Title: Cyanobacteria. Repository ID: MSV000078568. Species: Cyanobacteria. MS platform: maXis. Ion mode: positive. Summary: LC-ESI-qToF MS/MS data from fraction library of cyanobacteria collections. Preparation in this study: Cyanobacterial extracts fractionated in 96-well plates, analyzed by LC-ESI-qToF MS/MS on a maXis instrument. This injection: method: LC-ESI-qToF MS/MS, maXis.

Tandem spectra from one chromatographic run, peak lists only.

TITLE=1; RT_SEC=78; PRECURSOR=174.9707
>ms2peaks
77.883 53 | 97.995 427 | 98.992 106 | 107.001 676 | 108.993 57 | 112.992 68
116.006 1000 | 117.007 65 | 117.967 49 | 121.102 50 | 125.010 218 | 126.014 54
129.055 53 | 129.988 52 | 130.040 49 | 136.941 51 | 137.002 423 | 138.952 78
140.954 55 | 144.984 60 | 146.006 708 | 147.006 104 | 150.033 66 | 154.971 58
156.963 286 | 158.118 109 | 163.958 53 | 174.972 220

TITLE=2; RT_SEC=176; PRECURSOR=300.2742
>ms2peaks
137.027 94 | 140.142 146 | 162.976 161 | 171.125 94 | 177.067 70 | 180.983 72
187.053 75 | 197.087 132 | 198.091 161 | 204.969 80 | 217.047 144 | 220.931 77
222.122 82 | 222.149 74 | 223.099 75 | 231.086 87 | 240.983 74 | 241.831 75
258.094 79 | 258.923 72 | 259.170 99 | 260.957 70 | 262.177 70 | 263.730 89
264.238 72 | 264.736 104 | 298.146 146 | 300.278 1000

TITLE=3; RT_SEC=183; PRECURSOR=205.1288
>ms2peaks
112.988 41 | 113.079 56 | 122.081 36 | 124.004 47 | 125.986 40 | 133.095 53
134.098 45 | 138.044 47 | 143.948 37 | 146.057 43 | 150.101 36 | 162.974 197
163.021 41 | 163.054 55 | 167.970 38 | 168.939 36 | 178.121 284 | 179.129 42
182.969 45 | 184.090 45 | 184.974 56 | 185.004 36 | 186.134 56 | 196.129 36
198.992 115 | 201.055 43 | 203.101 41 | 205.132 1000

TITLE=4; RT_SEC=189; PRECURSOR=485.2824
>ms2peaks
118.040 612 | 185.136 388 | 201.174 459 | 205.045 510 | 223.144 428 | 227.145 408
235.149 418 | 247.083 500 | 252.178 500 | 264.163 388 | 285.070 459 | 357.130 428
358.252 479 | 358.912 428 | 361.382 449 | 374.172 500 | 409.926 490 | 413.270 1000
415.153 531 | 424.651 521 | 430.283 521 | 434.967 490 | 442.307 388 | 470.285 898
476.293 490 | 482.227 551 | 483.246 449 | 483.332 551

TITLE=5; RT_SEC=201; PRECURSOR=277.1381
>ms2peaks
123.080 60 | 135.116 60 | 139.082 64 | 149.098 70 | 159.116 63 | 160.132 60
162.102 127 | 162.978 60 | 178.947 64 | 185.131 63 | 190.093 151 | 201.089 67
204.152 73 | 209.015 66 | 213.100 88 | 225.075 66 | 231.931 63 | 234.952 136
245.117 1000 | 246.120 117 | 247.121 104 | 248.936 62 | 259.128 60 | 260.135 66
261.148 87 | 262.152 62 | 275.132 112 | 277.142 400

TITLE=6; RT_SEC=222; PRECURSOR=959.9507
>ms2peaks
203.106 73 | 280.001 73 | 333.199 74 | 443.274 92 | 445.229 80 | 547.320 71
663.175 75 | 715.314 80 | 733.672 98 | 755.740 75 | 762.122 83 | 774.213 84
792.215 77 | 818.217 75 | 839.636 84 | 843.620 80 | 860.702 114 | 868.931 75
874.949 74 | 877.742 71 | 879.618 73 | 884.134 71 | 891.802 104 | 895.122 71
896.182 78 | 900.785 74 | 956.521 77 | 959.964 1000

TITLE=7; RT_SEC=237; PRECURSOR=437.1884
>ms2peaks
209.112 69 | 209.996 76 | 217.099 60 | 237.213 78 | 254.918 71 | 268.172 79
291.150 76 | 292.119 62 | 300.920 79 | 303.348 64 | 305.147 69 | 308.896 71
329.221 68 | 330.399 72 | 340.019 68 | 348.160 60 | 349.167 64 | 358.896 66
361.979 78 | 370.879 62 | 384.065 78 | 385.810 66 | 389.189 71 | 396.933 66
397.195 80 | 414.884 60 | 434.236 76 | 437.191 1000

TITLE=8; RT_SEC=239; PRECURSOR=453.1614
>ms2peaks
135.061 573 | 155.078 646 | 189.090 561 | 192.179 671 | 203.067 561 | 214.917 585
216.994 536 | 219.106 634 | 251.092 549 | 279.985 659 | 292.137 585 | 293.129 524
293.714 683 | 328.890 622 | 343.199 683 | 345.182 573 | 359.233 610 | 370.160 536
373.061 622 | 376.888 1000 | 386.919 732 | 393.204 585 | 400.655 841 | 433.272 597
445.201 524 | 450.225 549 | 450.259 524 | 451.227 561

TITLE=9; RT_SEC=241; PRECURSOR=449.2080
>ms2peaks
139.040 279 | 163.110 249 | 180.072 305 | 180.104 249 | 187.042 310 | 203.069 279
219.098 1000 | 220.099 427 | 233.081 264 | 234.905 264 | 249.112 274 | 251.045 355
271.095 284 | 302.044 269 | 315.151 269 | 317.135 421 | 317.196 254 | 321.179 294
329.005 289 | 333.159 254 | 346.171 284 | 387.177 320 | 397.193 371 | 403.175 492
404.164 396 | 415.211 761 | 416.209 427 | 449.212 472

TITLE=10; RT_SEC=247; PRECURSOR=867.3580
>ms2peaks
162.011 23 | 235.115 22 | 296.719 25 | 437.193 42 | 451.873 25 | 453.169 1000
454.172 372 | 455.166 145 | 456.173 47 | 550.954 21 | 639.773 20 | 644.753 22
718.165 21 | 728.179 24 | 748.671 23 | 750.867 26 | 774.297 20 | 776.630 20
794.341 32

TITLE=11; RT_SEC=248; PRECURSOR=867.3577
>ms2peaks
183.068 37 | 250.052 43 | 267.193 41 | 437.192 103 | 438.195 117 | 438.265 43
442.215 37 | 452.884 36 | 453.165 1000 | 453.293 28 | 454.171 382 | 455.165 97
455.228 46 | 456.174 40 | 456.917 39 | 538.833 38 | 619.720 45 | 647.721 36
655.067 35 | 668.784 41 | 693.860 38 | 697.199 41 | 728.706 38 | 758.287 61
767.186 46 | 780.846 50 | 807.018 37 | 827.724 48

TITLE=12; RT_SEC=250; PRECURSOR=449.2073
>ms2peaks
148.040 289 | 177.027 289 | 177.093 282 | 190.098 289 | 205.085 321 | 206.098 295
210.121 404 | 223.045 295 | 234.161 295 | 235.155 308 | 245.110 417 | 251.076 282
275.130 333 | 305.141 500 | 322.836 301 | 343.903 308 | 351.399 365 | 357.175 308
360.890 378 | 364.864 295 | 367.904 301 | 385.822 314 | 392.221 308 | 399.050 333
406.825 353 | 415.206 333 | 447.109 295 | 449.214 1000

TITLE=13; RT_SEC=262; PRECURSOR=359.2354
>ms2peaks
107.051 419 | 118.077 505 | 141.066 387 | 158.963 387 | 174.026 398 | 184.847 549
190.092 419 | 191.106 377 | 219.183 495 | 222.900 473 | 224.940 505 | 228.106 527
248.139 495 | 249.099 473 | 250.940 398 | 263.119 473 | 273.114 516 | 282.903 484
288.924 1000 | 313.126 452 | 314.879 387 | 320.893 387 | 330.891 463 | 335.944 484
340.024 495 | 341.220 430 | 356.924 387 | 357.210 785

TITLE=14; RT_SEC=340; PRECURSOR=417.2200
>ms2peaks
175.072 40 | 179.069 234 | 187.074 48 | 189.085 41 | 199.073 153 | 205.083 204
207.099 42 | 218.126 54 | 219.100 1000 | 220.100 161 | 227.107 42 | 233.119 48
245.116 234 | 246.120 56 | 250.111 45 | 259.132 919 | 260.134 128 | 285.145 152
313.178 233 | 314.180 44 | 343.193 39 | 353.174 119 | 371.184 718 | 372.186 264
383.220 127 | 399.216 64 | 415.212 52 | 417.224 187

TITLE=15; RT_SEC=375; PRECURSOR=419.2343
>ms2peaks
118.037 66 | 165.088 61 | 178.095 94 | 179.069 209 | 181.084 95 | 191.104 71
194.090 108 | 203.102 94 | 207.100 108 | 218.090 60 | 219.099 1000 | 220.104 130
235.094 74 | 236.095 74 | 247.133 177 | 251.090 105 | 259.128 90 | 261.142 87
272.142 67 | 273.147 460 | 287.164 110 | 332.163 69 | 359.273 60 | 373.868 67
383.216 205 | 384.223 80 | 385.234 73 | 417.222 109

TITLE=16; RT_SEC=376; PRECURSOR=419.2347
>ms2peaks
110.028 33 | 118.038 43 | 123.041 50 | 178.096 67 | 179.069 267 | 193.083 40
194.092 70 | 203.102 43 | 206.092 41 | 207.099 86 | 210.086 41 | 217.120 46
219.100 1000 | 220.101 70 | 245.120 42 | 247.130 191 | 248.137 53 | 251.091 44
273.146 476 | 274.154 60 | 287.183 46 | 290.153 63 | 293.168 41 | 331.153 104
358.923 36 | 383.216 70 | 417.232 42 | 417.263 37

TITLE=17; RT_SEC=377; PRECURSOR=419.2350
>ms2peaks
123.042 88 | 161.094 58 | 175.071 93 | 177.096 62 | 178.095 82 | 179.068 465
180.070 78 | 193.083 69 | 194.092 129 | 195.101 56 | 207.101 104 | 219.100 1000
220.103 101 | 235.098 56 | 236.104 73 | 245.123 60 | 247.133 139 | 248.136 63
273.146 761 | 274.150 73 | 287.165 65 | 331.152 217 | 332.154 101 | 371.176 67
375.856 61 | 383.217 115 | 385.227 127 | 419.240 422

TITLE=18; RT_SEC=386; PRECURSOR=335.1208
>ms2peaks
90.975 371 | 129.054 546 | 133.987 546 | 159.111 412 | 171.119 412 | 207.137 484
210.054 536 | 220.937 1000 | 225.104 371 | 227.079 567 | 233.114 423 | 248.945 639
253.054 453 | 256.300 443 | 270.210 453 | 273.179 484 | 276.201 587 | 276.946 464
277.144 453 | 283.204 371 | 287.994 381 | 291.915 567 | 293.205 381 | 294.910 423
313.178 371 | 317.249 474 | 320.900 505 | 333.207 752

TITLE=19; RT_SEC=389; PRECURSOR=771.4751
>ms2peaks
131.073 83 | 158.970 91 | 207.068 72 | 213.092 78 | 226.954 78 | 299.710 99
301.145 119 | 360.172 89 | 378.229 74 | 379.236 70 | 393.227 68 | 431.231 66
431.280 83 | 462.795 70 | 508.274 83 | 530.810 80 | 534.287 91 | 536.802 68
549.759 66 | 566.891 76 | 608.780 81 | 616.850 89 | 634.247 93 | 643.267 76
678.154 85 | 689.751 97 | 727.744 80 | 771.485 1000

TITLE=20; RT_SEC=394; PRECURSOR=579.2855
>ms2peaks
181.866 60 | 226.955 111 | 275.055 77 | 301.141 1000 | 302.147 204 | 303.143 45
319.163 82 | 342.163 65 | 386.832 99 | 394.823 68 | 404.984 81 | 410.111 60
435.224 79 | 440.113 106 | 441.220 67 | 483.229 65 | 486.314 89 | 520.729 74
542.331 68 | 576.408 62

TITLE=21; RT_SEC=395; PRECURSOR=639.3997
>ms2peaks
174.031 35 | 180.083 35 | 192.114 32 | 206.888 45 | 226.950 36 | 261.114 36
271.157 32 | 275.213 50 | 306.860 36 | 315.191 37 | 325.186 32 | 331.149 33
331.184 38 | 344.848 37 | 352.156 31 | 363.215 34 | 364.283 37 | 376.856 32
435.024 33 | 464.187 31 | 479.111 31 | 491.784 40 | 550.267 36 | 563.266 32
622.453 45 | 637.318 36 | 637.378 34 | 639.404 1000

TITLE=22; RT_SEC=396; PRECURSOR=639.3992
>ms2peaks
129.068 33 | 158.965 41 | 181.104 30 | 213.027 38 | 222.923 47 | 226.950 34
243.132 39 | 245.041 41 | 245.113 30 | 250.184 35 | 321.132 41 | 333.198 29
350.176 34 | 365.004 28 | 386.847 42 | 412.844 29 | 419.242 28 | 468.730 28
479.338 29 | 498.267 31 | 557.151 28 | 590.812 30 | 591.557 32 | 594.160 34
637.398 29 | 639.408 1000

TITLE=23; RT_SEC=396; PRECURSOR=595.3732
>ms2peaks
186.082 50 | 193.020 51 | 193.081 69 | 213.961 61 | 221.114 55 | 224.916 60
244.123 54 | 257.138 47 | 266.172 48 | 295.171 54 | 313.178 54 | 315.193 73
316.066 47 | 316.197 62 | 331.178 67 | 333.213 60 | 364.202 53 | 376.203 59
386.831 47 | 397.433 48 | 456.904 53 | 458.356 53 | 474.266 57 | 495.791 66
509.391 55 | 522.806 51 | 528.785 54 | 595.381 1000

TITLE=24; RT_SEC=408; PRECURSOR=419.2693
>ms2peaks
112.051 521 | 139.110 532 | 153.047 542 | 155.065 542 | 158.975 667 | 167.076 552
178.096 562 | 196.044 532 | 207.097 604 | 218.127 604 | 219.099 1000 | 221.114 802
222.122 542 | 229.132 562 | 241.153 532 | 251.090 677 | 259.128 844 | 265.173 594
287.160 854 | 331.144 729 | 333.168 667 | 340.894 646 | 341.170 573 | 370.225 594
381.099 552 | 385.238 542 | 399.257 532 | 417.255 656

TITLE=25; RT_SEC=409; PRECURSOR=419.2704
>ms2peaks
179.075 326 | 180.083 326 | 193.081 442 | 207.098 558 | 219.096 531 | 221.116 1000
235.133 435 | 251.091 809 | 252.097 340 | 261.150 979 | 275.157 367 | 285.147 333
287.156 408 | 288.927 361 | 291.116 367 | 310.045 333 | 314.928 367 | 331.154 959
350.870 428 | 353.282 361 | 354.218 367 | 385.198 408 | 385.230 388 | 386.245 361
387.249 544 | 402.226 503 | 417.225 469 | 417.280 361

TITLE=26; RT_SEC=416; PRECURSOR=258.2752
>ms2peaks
103.960 45 | 134.068 57 | 149.916 57 | 154.078 53 | 159.116 55 | 177.167 59
178.146 50 | 180.968 61 | 188.040 54 | 200.923 54 | 207.180 68 | 220.175 46
230.932 61 | 233.108 65 | 234.036 46 | 234.931 67 | 236.090 80 | 237.953 52
238.140 57 | 239.937 48 | 252.943 54 | 253.076 49 | 253.269 58 | 254.965 36
256.266 45 | 256.299 55 | 258.279 1000

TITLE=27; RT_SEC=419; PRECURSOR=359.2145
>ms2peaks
129.070 47 | 145.917 48 | 161.103 45 | 181.083 45 | 191.075 40 | 205.118 88
208.758 40 | 211.126 41 | 220.938 38 | 221.085 38 | 230.034 40 | 231.136 565
232.140 109 | 235.129 40 | 243.135 40 | 271.170 141 | 272.175 1000 | 273.178 241
275.101 54 | 287.157 42 | 288.924 67 | 289.176 81 | 296.891 42 | 313.180 88
325.836 38 | 357.146 42 | 357.255 42 | 359.218 362

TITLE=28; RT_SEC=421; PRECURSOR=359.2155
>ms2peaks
134.100 46 | 138.063 46 | 167.828 44 | 192.113 77 | 195.097 123 | 205.121 47
218.129 53 | 231.136 1000 | 232.140 102 | 235.127 136 | 246.124 46 | 254.287 45
264.192 44 | 271.178 77 | 272.175 824 | 273.179 213 | 274.184 49 | 289.181 97
299.199 43 | 301.179 67 | 312.175 47 | 313.178 417 | 314.178 108 | 341.210 62
342.242 60 | 357.207 87 | 357.274 45 | 359.219 588

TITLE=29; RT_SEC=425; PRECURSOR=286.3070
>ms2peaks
103.069 38 | 156.916 49 | 193.056 57 | 199.149 44 | 204.177 52 | 220.929 51
222.905 47 | 231.085 45 | 243.290 42 | 253.110 44 | 253.155 45 | 259.118 43
260.905 44 | 268.298 69 | 269.151 37 | 269.305 39 | 275.170 45 | 284.279 27
284.300 110 | 284.329 73 | 286.311 1000

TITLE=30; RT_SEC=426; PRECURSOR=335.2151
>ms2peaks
111.964 56 | 129.069 53 | 135.118 81 | 138.093 59 | 149.137 52 | 157.100 58
161.098 51 | 186.148 51 | 205.100 79 | 206.128 156 | 220.943 57 | 223.135 121
234.159 95 | 235.130 1000 | 236.136 122 | 245.148 53 | 247.131 238 | 247.167 122
261.140 53 | 263.158 69 | 275.163 317 | 276.164 77 | 306.139 56 | 309.117 57
317.211 134 | 318.946 56 | 333.201 122 | 333.242 97

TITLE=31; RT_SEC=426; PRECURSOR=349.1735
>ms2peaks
181.153 52 | 206.124 57 | 235.137 122 | 242.032 68 | 263.112 70 | 268.228 52
281.168 70 | 285.877 57 | 301.228 55 | 303.110 76 | 318.214 64 | 320.897 68
321.899 51 | 326.825 55 | 347.262 86 | 349.177 1000

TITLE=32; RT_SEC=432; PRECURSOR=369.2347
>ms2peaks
100.076 635 | 127.007 706 | 159.078 447 | 166.960 435 | 178.072 435 | 187.993 471
205.086 1000 | 214.934 624 | 217.126 447 | 222.953 518 | 232.935 565 | 244.145 577
245.113 518 | 259.057 447 | 286.149 494 | 293.202 553 | 301.200 694 | 302.216 435
310.876 589 | 317.192 483 | 324.013 447 | 324.336 447 | 325.189 506 | 325.868 553
327.195 530 | 331.182 459 | 350.269 742 | 367.230 447

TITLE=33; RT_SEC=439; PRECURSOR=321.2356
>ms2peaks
151.103 561 | 159.131 524 | 161.133 537 | 165.132 610 | 169.099 732 | 169.122 464
171.101 500 | 174.134 732 | 185.101 634 | 186.140 524 | 191.070 512 | 207.111 585
213.059 756 | 213.164 561 | 215.139 549 | 217.149 464 | 218.877 671 | 220.024 695
228.100 524 | 234.908 464 | 255.167 464 | 255.211 464 | 263.061 597 | 281.920 476
292.957 512 | 302.891 634 | 319.092 585 | 319.225 1000

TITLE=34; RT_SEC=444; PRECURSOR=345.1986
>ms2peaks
91.057 60 | 116.111 57 | 121.041 85 | 135.990 73 | 148.087 73 | 175.110 50
185.150 59 | 213.979 59 | 216.944 63 | 235.132 76 | 236.130 50 | 244.173 66
270.116 75 | 280.152 82 | 285.226 53 | 300.955 73 | 315.225 56 | 321.653 68
330.050 82 | 342.215 57 | 342.270 50 | 343.132 68 | 343.224 119 | 345.203 1000

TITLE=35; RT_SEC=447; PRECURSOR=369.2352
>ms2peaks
130.952 33 | 142.083 30 | 159.978 23 | 166.066 25 | 173.137 25 | 180.109 25
199.107 29 | 211.166 31 | 222.971 27 | 270.308 29 | 284.206 27 | 299.165 29
346.239 24 | 350.270 31 | 351.249 26 | 351.869 29 | 367.222 264 | 369.241 1000

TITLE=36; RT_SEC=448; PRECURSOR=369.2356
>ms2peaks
105.069 15 | 142.088 15 | 149.091 13 | 160.114 14 | 171.098 12 | 175.152 16
199.140 14 | 201.106 18 | 219.988 17 | 224.146 18 | 236.089 12 | 237.152 13
241.113 20 | 245.157 16 | 259.156 13 | 260.144 13 | 265.027 15 | 267.909 13
292.030 13 | 301.156 14 | 304.150 12 | 315.861 13 | 337.028 16 | 350.270 30
351.223 12 | 363.773 16 | 367.223 170 | 369.241 1000

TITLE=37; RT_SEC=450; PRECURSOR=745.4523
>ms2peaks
121.030 110 | 161.057 88 | 181.088 86 | 201.125 79 | 220.964 81 | 251.137 86
258.168 186 | 287.164 109 | 297.179 90 | 298.181 93 | 313.176 334 | 314.183 78
329.167 83 | 339.191 391 | 340.196 95 | 355.188 102 | 356.188 83 | 360.875 83
363.079 95 | 367.229 78 | 383.220 119 | 384.224 140 | 385.235 1000 | 385.280 76
386.240 284 | 619.397 81 | 694.379 93 | 745.463 98

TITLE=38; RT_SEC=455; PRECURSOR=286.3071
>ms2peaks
113.132 63 | 119.085 71 | 147.990 63 | 181.105 79 | 211.054 62 | 238.124 62
259.163 55 | 268.297 62 | 269.311 88 | 283.962 60 | 284.233 88 | 284.333 110
286.310 1000

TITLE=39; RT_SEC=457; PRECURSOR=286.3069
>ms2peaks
128.106 53 | 132.086 61 | 145.098 55 | 156.090 65 | 161.060 54 | 185.098 59
207.094 79 | 211.065 54 | 215.060 71 | 229.072 51 | 241.150 64 | 244.882 48
268.192 55 | 268.299 111 | 269.308 53 | 270.213 50 | 275.115 62 | 283.201 48
284.297 55 | 284.329 98 | 286.310 1000

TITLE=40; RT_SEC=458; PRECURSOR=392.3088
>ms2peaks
123.068 46 | 150.087 48 | 164.105 76 | 171.064 45 | 173.095 47 | 177.128 46
178.122 163 | 179.133 46 | 206.150 48 | 213.080 46 | 220.174 85 | 221.175 288
223.063 50 | 223.132 46 | 234.147 81 | 236.160 109 | 237.156 46 | 250.179 174
263.178 49 | 272.164 47 | 276.195 65 | 277.205 50 | 290.211 60 | 329.009 54
369.157 47 | 374.301 172 | 375.302 52 | 392.313 1000

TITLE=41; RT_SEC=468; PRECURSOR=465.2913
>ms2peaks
186.145 71 | 190.098 86 | 219.107 61 | 241.047 61 | 242.292 72 | 275.127 62
295.096 253 | 295.169 73 | 296.101 344 | 297.110 301 | 341.184 75 | 343.029 73
347.036 62 | 351.158 227 | 352.165 236 | 353.171 723 | 353.303 149 | 354.175 331
362.223 69 | 408.228 1000 | 409.235 916 | 410.241 372 | 412.250 61 | 421.217 62
424.241 68 | 430.776 82 | 463.209 73 | 463.280 113

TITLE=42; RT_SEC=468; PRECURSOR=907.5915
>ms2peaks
159.966 41 | 295.093 35 | 296.104 33 | 297.112 116 | 297.996 89 | 298.114 48
323.167 60 | 351.156 98 | 352.165 204 | 353.173 297 | 354.175 142 | 354.203 40
355.174 60 | 408.228 426 | 409.236 282 | 410.228 37 | 449.257 34 | 461.891 38
465.298 1000 | 466.302 332 | 467.301 79 | 468.321 55 | 469.321 34 | 506.230 33
506.332 41 | 508.352 37 | 579.101 34 | 813.471 38

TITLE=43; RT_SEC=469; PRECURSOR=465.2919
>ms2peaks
161.136 20 | 223.060 20 | 241.045 18 | 242.053 18 | 279.209 19 | 289.262 21
295.096 59 | 296.101 70 | 297.111 133 | 315.122 18 | 341.901 20 | 351.160 103
352.163 167 | 353.173 245 | 354.177 91 | 354.310 25 | 355.185 47 | 373.879 20
405.156 36 | 407.211 19 | 408.226 292 | 409.237 330 | 410.239 64 | 414.950 20
432.272 18 | 443.199 19 | 450.511 26 | 465.297 1000

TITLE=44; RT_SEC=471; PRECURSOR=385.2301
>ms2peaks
110.978 116 | 177.143 101 | 179.067 276 | 201.128 107 | 218.127 270 | 219.099 385
219.130 103 | 236.117 99 | 247.130 133 | 257.148 116 | 259.130 274 | 270.157 105
275.133 99 | 292.183 133 | 299.159 322 | 311.177 120 | 315.121 103 | 315.160 103
325.160 99 | 327.194 101 | 336.260 103 | 339.196 135 | 340.192 185 | 342.166 118
367.228 229 | 369.275 103 | 383.255 1000 | 385.236 760

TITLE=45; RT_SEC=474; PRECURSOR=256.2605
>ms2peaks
102.091 70 | 129.091 56 | 153.128 53 | 183.917 81 | 195.912 50 | 231.055 49
248.091 50 | 256.264 1000

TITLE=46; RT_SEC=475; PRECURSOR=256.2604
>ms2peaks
102.138 864 | 131.109 864 | 144.055 695 | 148.101 678 | 165.903 610 | 166.062 763
178.988 729 | 188.983 627 | 190.087 661 | 203.073 780 | 208.940 644 | 233.921 746
234.951 1000 | 239.238 780 | 254.221 780

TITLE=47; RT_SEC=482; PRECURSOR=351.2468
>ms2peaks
123.044 94 | 124.052 174 | 124.113 68 | 138.107 67 | 149.094 343 | 153.850 67
163.110 64 | 165.087 129 | 179.101 62 | 193.119 64 | 207.102 60 | 207.139 88
208.144 361 | 209.149 134 | 210.190 59 | 217.146 66 | 220.940 62 | 222.158 62
223.130 198 | 237.145 200 | 249.146 314 | 263.164 93 | 277.176 102 | 285.890 61
331.307 86 | 349.186 70 | 349.270 76 | 351.251 1000

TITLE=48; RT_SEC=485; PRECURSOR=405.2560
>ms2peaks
127.111 52 | 144.089 61 | 161.095 51 | 173.132 55 | 179.176 61 | 194.961 55
224.916 69 | 226.175 52 | 226.955 51 | 247.096 61 | 249.140 51 | 277.075 60
314.204 61 | 321.885 52 | 322.250 55 | 323.261 81 | 343.246 77 | 347.196 76
353.106 71 | 353.903 55 | 364.219 54 | 364.295 64 | 387.196 55 | 389.333 64
403.184 61 | 403.255 102 | 403.359 66 | 405.260 1000

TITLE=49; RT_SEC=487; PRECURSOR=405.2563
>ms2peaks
141.021 55 | 142.082 46 | 149.025 55 | 191.085 47 | 194.128 61 | 200.954 47
217.129 50 | 234.111 47 | 243.990 49 | 251.164 43 | 259.137 48 | 267.099 44
307.186 52 | 311.884 55 | 317.136 45 | 321.240 104 | 329.186 43 | 342.020 55
352.908 43 | 355.264 44 | 360.222 48 | 360.883 47 | 363.211 54 | 364.970 45
366.870 54 | 403.240 81 | 403.320 54 | 405.262 1000

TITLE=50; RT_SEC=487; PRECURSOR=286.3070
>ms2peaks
131.086 723 | 160.152 645 | 211.103 460 | 230.065 474 | 231.931 460 | 267.216 566
268.264 487 | 268.953 500 | 284.293 816 | 284.335 1000

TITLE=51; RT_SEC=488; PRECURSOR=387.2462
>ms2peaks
137.058 68 | 161.052 55 | 177.090 53 | 178.095 69 | 179.074 57 | 188.102 56
189.084 69 | 194.109 57 | 215.103 60 | 217.121 116 | 218.128 599 | 219.130 178
220.142 65 | 236.141 55 | 247.131 192 | 250.111 78 | 258.157 204 | 259.130 1000
260.135 126 | 273.107 63 | 283.204 56 | 330.179 64 | 361.276 59 | 361.999 57
369.256 87 | 385.236 92 | 385.291 81 | 387.251 799
